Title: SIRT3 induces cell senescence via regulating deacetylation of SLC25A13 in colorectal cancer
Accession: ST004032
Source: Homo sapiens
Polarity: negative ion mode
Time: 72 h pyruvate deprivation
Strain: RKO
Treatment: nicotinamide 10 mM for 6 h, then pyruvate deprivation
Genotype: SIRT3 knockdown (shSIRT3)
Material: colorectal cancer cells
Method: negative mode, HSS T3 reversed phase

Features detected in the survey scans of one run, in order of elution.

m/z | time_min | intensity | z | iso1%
1047.795 | 0.75 | 4.3e5 | - | -
979.301 | 0.75 | 4.2e5 | 2 | 169
741.347 | 0.75 | 4.1e5 | - | -
714.374 | 0.75 | 4.0e5 | - | -
292.986 | 0.75 | 3.1e5 | - | -
96.835 | 0.77 | 1.1e6 | - | -
469.897 | 0.77 | 1.0e6 | - | -
306.918 | 0.80 | 1.8e6 | - | -
396.790 | 0.81 | 1.1e6 | - | -
476.729 | 0.81 | 1.0e6 | - | -
534.689 | 0.81 | 8.4e5 | - | -
310.797 | 0.81 | 7.1e5 | - | -
356.775 | 0.81 | 6.6e5 | - | -
522.688 | 0.82 | 2.2e6 | - | -
410.719 | 0.82 | 2.0e6 | - | -
582.643 | 0.82 | 1.9e6 | - | -
362.790 | 0.82 | 1.7e6 | - | -
236.844 | 0.82 | 1.6e6 | - | -
414.803 | 0.82 | 1.6e6 | - | -
804.448 | 0.82 | 1.5e6 | - | -
408.722 | 0.82 | 1.4e6 | - | -
536.686 | 0.82 | 1.3e6 | - | -
414.734 | 0.82 | 1.2e6 | - | -
526.636 | 0.82 | 1.2e6 | - | -
164.908 | 0.82 | 1.1e6 | - | -
420.748 | 0.82 | 1.1e6 | - | -
538.683 | 0.82 | 1.1e6 | - | -
228.812 | 0.82 | 9.6e5 | - | -
474.759 | 0.82 | 9.3e5 | - | -
440.718 | 0.82 | 9.1e5 | - | -
368.756 | 0.82 | 8.9e5 | - | -
532.717 | 0.82 | 8.9e5 | - | -
381.737 | 0.82 | 8.7e5 | - | -
626.579 | 0.82 | 8.4e5 | - | -
378.742 | 0.82 | 7.9e5 | - | -
630.573 | 0.82 | 7.7e5 | - | -
418.751 | 0.82 | 7.7e5 | - | -
232.896 | 0.82 | 7.0e5 | - | -
94.893 | 0.82 | 5.7e5 | - | -
340.781 | 0.84 | 2.4e6 | - | -
572.615 | 0.84 | 2.4e6 | - | -
354.848 | 0.84 | 2.4e6 | - | -
510.663 | 0.84 | 2.3e6 | - | -
520.691 | 0.84 | 2.3e6 | - | -
296.800 | 0.84 | 2.3e6 | - | -
402.777 | 0.84 | 2.2e6 | - | -
406.771 | 0.84 | 2.1e6 | - | -
350.763 | 0.84 | 2.0e6 | - | -
468.677 | 0.84 | 2.0e6 | - | -
470.675 | 0.84 | 1.9e6 | - | -
226.815 | 0.84 | 1.9e6 | - | -
514.658 | 0.84 | 1.8e6 | - | -
460.736 | 0.84 | 1.8e6 | - | -
225.060 | 0.84 | 1.8e6 | - | -
586.591 | 0.84 | 1.7e6 | - | -
472.761 | 0.84 | 1.7e6 | - | -
380.739 | 0.84 | 1.5e6 | - | -
590.675 | 0.84 | 1.5e6 | - | -
354.758 | 0.84 | 1.5e6 | - | -
304.831 | 0.84 | 1.5e6 | - | -
478.707 | 0.84 | 1.5e6 | - | -
412.806 | 0.84 | 1.4e6 | - | -
302.834 | 0.84 | 1.4e6 | - | -
584.594 | 0.84 | 1.4e6 | - | -
466.727 | 0.84 | 1.4e6 | - | -
802.450 | 0.84 | 1.3e6 | - | -
484.671 | 0.84 | 1.3e6 | - | -
296.820 | 0.84 | 1.3e6 | - | -
234.847 | 0.84 | 1.3e6 | - | -
412.717 | 0.84 | 1.2e6 | - | -
536.664 | 0.84 | 1.2e6 | - | -
588.589 | 0.84 | 1.2e6 | - | -
528.633 | 0.84 | 1.2e6 | - | -
566.624 | 0.84 | 1.1e6 | - | -
366.759 | 0.84 | 1.0e6 | - | -
360.793 | 0.84 | 9.9e5 | - | -
409.718 | 0.84 | 9.9e5 | - | -
472.672 | 0.84 | 9.8e5 | - | -
628.575 | 0.84 | 9.3e5 | - | -
166.859 | 0.84 | 9.1e5 | - | -
416.800 | 0.84 | 7.8e5 | - | -
422.766 | 0.84 | 7.7e5 | - | -
582.619 | 0.84 | 6.8e5 | - | -
424.717 | 0.84 | 6.3e5 | - | -
590.607 | 0.84 | 5.3e5 | - | -
532.647 | 0.84 | 5.1e5 | - | -
354.779 | 0.85 | 2.4e6 | - | -
450.708 | 0.85 | 2.1e6 | - | -
466.701 | 0.85 | 1.7e6 | - | -
397.728 | 0.85 | 1.7e6 | - | -
398.739 | 0.85 | 1.7e6 | - | -
161.992 | 0.85 | 1.6e6 | - | -
104.033 | 0.85 | 1.6e6 | - | -
472.692 | 0.85 | 1.6e6 | - | -
181.964 | 0.85 | 1.3e6 | - | -
602.586 | 0.85 | 1.2e6 | - | -
524.660 | 0.85 | 1.1e6 | - | -
806.444 | 0.85 | 1.0e6 | - | -
497.678 | 0.85 | 8.6e5 | - | -
498.676 | 0.85 | 8.4e5 | - | -
439.719 | 0.85 | 8.1e5 | - | -
356.755 | 0.85 | 6.7e5 | - | -
557.633 | 0.85 | 6.7e5 | - | -
524.641 | 0.85 | 5.8e5 | - | -
482.676 | 0.85 | 5.8e5 | - | -
408.743 | 0.87 | 2.4e6 | - | -
586.612 | 0.87 | 2.2e6 | - | -
796.417 | 0.87 | 2.1e6 | - | -
402.688 | 0.87 | 2.1e6 | - | -
508.667 | 0.87 | 2.0e6 | - | -
518.605 | 0.87 | 2.0e6 | - | -
574.566 | 0.87 | 2.0e6 | - | -
460.646 | 0.87 | 2.0e6 | - | -
400.691 | 0.87 | 1.9e6 | - | -
792.423 | 0.87 | 1.9e6 | - | -
440.678 | 0.87 | 1.9e6 | - | -
506.625 | 0.87 | 1.9e6 | - | -
498.637 | 0.87 | 1.8e6 | - | -
214.835 | 0.87 | 1.8e6 | - | -
458.649 | 0.87 | 1.8e6 | - | -
486.665 | 0.87 | 1.7e6 | - | -
584.616 | 0.87 | 1.7e6 | - | -
810.393 | 0.87 | 1.7e6 | - | -
520.602 | 0.87 | 1.7e6 | - | -
580.557 | 0.87 | 1.7e6 | - | -
398.727 | 0.87 | 1.7e6 | - | -
448.666 | 0.87 | 1.7e6 | - | -
812.391 | 0.87 | 1.7e6 | - | -
288.768 | 0.87 | 1.6e6 | - | -
516.607 | 0.87 | 1.6e6 | - | -
485.665 | 0.87 | 1.5e6 | - | -
274.791 | 0.87 | 1.5e6 | - | -
620.544 | 0.87 | 1.5e6 | - | -
530.651 | 0.87 | 1.4e6 | - | -
618.547 | 0.87 | 1.4e6 | - | -
808.396 | 0.87 | 1.4e6 | - | -
178.005 | 0.87 | 1.3e6 | - | -
544.626 | 0.87 | 1.3e6 | - | -
399.725 | 0.87 | 1.3e6 | - | -
566.580 | 0.87 | 1.3e6 | - | -
556.594 | 0.87 | 1.2e6 | - | -
798.414 | 0.87 | 1.2e6 | - | -
588.609 | 0.87 | 1.2e6 | - | -
520.649 | 0.87 | 1.2e6 | - | -
644.572 | 0.87 | 1.2e6 | - | -
224.818 | 0.87 | 1.1e6 | - | -
462.643 | 0.87 | 1.1e6 | - | -
168.856 | 0.87 | 1.1e6 | - | -
404.685 | 0.87 | 1.1e6 | - | -
255.928 | 0.87 | 1.0e6 | - | -
156.876 | 0.87 | 1.0e6 | - | -
427.706 | 0.87 | 1.0e6 | - | -
426.713 | 0.87 | 9.9e5 | - | -
346.726 | 0.87 | 9.6e5 | - | -
662.541 | 0.87 | 9.4e5 | - | -
398.693 | 0.87 | 9.3e5 | - | -
660.544 | 0.87 | 9.1e5 | - | -
373.842 | 0.87 | 8.0e5 | - | -
405.715 | 0.87 | 7.6e5 | - | -
646.569 | 0.87 | 7.5e5 | - | -
642.575 | 0.87 | 7.5e5 | - | -
396.730 | 0.87 | 7.3e5 | - | -
522.599 | 0.87 | 7.2e5 | - | -
600.590 | 0.87 | 6.9e5 | - | -
552.609 | 0.87 | 6.8e5 | - | -
370.753 | 0.87 | 5.4e5 | - | -
556.634 | 0.87 | 5.3e5 | - | -
344.729 | 0.88 | 2.1e6 | - | -
131.044 | 0.88 | 2.0e6 | - | -
404.732 | 0.88 | 1.8e6 | - | -
305.063 | 0.88 | 1.7e6 | - | -
446.717 | 0.88 | 1.7e6 | - | -
340.735 | 0.88 | 1.6e6 | - | -
448.714 | 0.88 | 1.4e6 | - | -
402.735 | 0.88 | 1.1e6 | - | -
390.708 | 0.88 | 1.1e6 | - | -
444.720 | 0.88 | 9.6e5 | - | -
522.647 | 0.88 | 8.9e5 | - | -
564.628 | 0.88 | 8.7e5 | - | -
464.687 | 0.88 | 8.4e5 | - | -
588.657 | 0.88 | 6.7e5 | - | -
462.691 | 0.88 | 6.7e5 | - | -
235.964 | 0.88 | 6.1e5 | - | -
257.925 | 0.88 | 5.4e5 | - | -
242.079 | 0.89 | 1.9e6 | - | -
401.858 | 0.89 | 1.8e6 | - | -
261.962 | 0.89 | 1.7e6 | - | -
343.899 | 0.89 | 1.6e6 | - | -
294.068 | 0.89 | 1.4e6 | - | -
263.959 | 0.89 | 1.3e6 | - | -
406.729 | 0.89 | 1.2e6 | - | -
272.006 | 0.89 | 1.1e6 | - | -
189.987 | 0.89 | 9.4e5 | - | -
461.861 | 0.89 | 8.3e5 | - | -
199.966 | 0.89 | 8.1e5 | - | -
193.034 | 0.89 | 6.7e5 | - | -
214.032 | 0.89 | 6.6e5 | - | -
241.959 | 0.89 | 6.5e5 | - | -
467.943 | 0.89 | 6.4e5 | - | -
566.675 | 0.89 | 6.1e5 | - | -
